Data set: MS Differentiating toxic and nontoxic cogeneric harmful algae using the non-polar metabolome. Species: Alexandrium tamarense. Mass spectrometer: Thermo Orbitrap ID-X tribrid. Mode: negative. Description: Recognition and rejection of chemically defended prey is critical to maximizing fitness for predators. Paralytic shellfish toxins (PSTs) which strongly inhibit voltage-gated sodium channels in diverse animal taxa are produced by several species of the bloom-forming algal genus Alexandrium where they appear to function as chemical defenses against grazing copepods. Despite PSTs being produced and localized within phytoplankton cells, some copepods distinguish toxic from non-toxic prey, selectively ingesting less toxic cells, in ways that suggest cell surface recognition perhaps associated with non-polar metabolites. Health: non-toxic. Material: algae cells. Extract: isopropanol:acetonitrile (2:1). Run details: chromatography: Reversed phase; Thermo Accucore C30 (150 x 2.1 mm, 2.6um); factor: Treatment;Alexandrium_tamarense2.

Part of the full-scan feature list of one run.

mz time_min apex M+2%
385.223 0.92 2.0e5 -
688.324 0.92 2.0e5 -
423.179 0.92 1.9e5 -
189.008 0.92 1.7e5 -
359.150 0.92 1.4e5 -
373.150 0.92 1.4e5 -
747.469 0.92 1.3e5 -
1523.000 0.92 1.2e5 -
455.265 0.92 1.2e5 -
413.218 0.92 1.1e5 -
283.155 0.92 1.1e5 -
215.129 0.92 1.1e5 -
371.207 0.92 1.1e5 -
221.119 0.92 1.1e5 -
383.207 0.92 1.0e5 -
415.234 0.92 1.0e5 -
219.846 0.92 1.0e5 -
327.181 0.92 1.0e5 -
319.155 0.92 9.9e4 -
297.171 0.92 9.7e4 -
255.161 0.93 1.4e5 -
401.218 0.93 1.4e5 -
241.145 0.93 1.0e5 -
183.103 0.93 1.0e5 -
343.176 0.93 9.8e4 -
259.817 0.93 9.7e4 -
325.202 0.94 2.2e5 -
1068.705 0.94 1.7e5 -
273.081 0.94 1.7e5 -
399.166 0.94 1.6e5 -
808.494 0.94 1.5e5 -
315.181 0.94 1.2e5 -
221.082 0.95 5.2e5 -
843.467 0.95 1.9e5 -
684.433 0.96 3.1e5 -
707.344 0.96 2.2e5 -
387.184 0.96 1.6e5 -
402.917 0.96 1.4e5 -
450.154 0.96 1.3e5 -
341.197 0.96 1.3e5 -
644.274 0.96 1.3e5 -
689.327 0.96 1.3e5 -
423.185 0.96 1.2e5 -
796.468 0.96 1.1e5 -
350.010 0.96 9.7e4 -
269.122 0.97 2.8e5 -
339.217 0.97 1.9e5 -
299.187 0.97 1.6e5 -
560.299 0.97 1.5e5 -
229.145 0.97 1.3e5 -
748.428 0.97 1.3e5 -
343.212 0.97 1.2e5 -
445.245 0.97 1.1e5 -
411.239 0.97 1.1e5 -
571.275 0.97 1.0e5 -
684.306 0.97 9.8e4 -
441.250 0.97 9.8e4 -
776.499 0.98 1.8e5 -
651.203 0.98 1.7e5 -
415.307 0.98 1.4e5 -
313.202 0.98 1.3e5 -
589.334 0.99 6.3e5 -
684.327 0.99 4.1e5 -
687.180 0.99 2.5e5 -
173.926 0.99 1.9e5 -
249.153 0.99 1.7e5 -
843.413 0.99 1.5e5 -
807.436 0.99 1.4e5 -
512.961 0.99 1.1e5 -
662.240 1.00 3.4e5 41
1093.762 1.00 3.1e5 -
564.321 1.00 2.9e5 -
685.426 1.00 2.5e5 -
235.134 1.00 2.1e5 -
243.161 1.00 1.6e5 -
269.176 1.00 1.4e5 -
492.182 1.00 1.1e5 -
311.187 1.01 3.1e5 -
159.975 1.01 2.8e5 -
689.177 1.01 2.3e5 -
271.192 1.01 2.1e5 -
1101.708 1.01 1.5e5 -
653.200 1.01 1.3e5 -
457.281 1.01 1.2e5 -
632.365 1.01 1.2e5 -
373.202 1.01 9.8e4 -
722.407 1.02 2.0e5 -
1127.723 1.02 1.5e5 -
305.176 1.02 1.4e5 -
399.239 1.02 1.3e5 -
173.436 1.02 1.2e5 -
369.228 1.02 1.2e5 -
437.201 1.02 1.1e5 -
443.265 1.02 1.0e5 -
1536.982 1.02 9.8e4 -
1079.747 1.03 1.4e5 -
357.228 1.03 1.4e5 -
1160.727 1.03 1.0e5 -
723.339 1.03 9.8e4 -
462.964 1.03 1.3e5 -
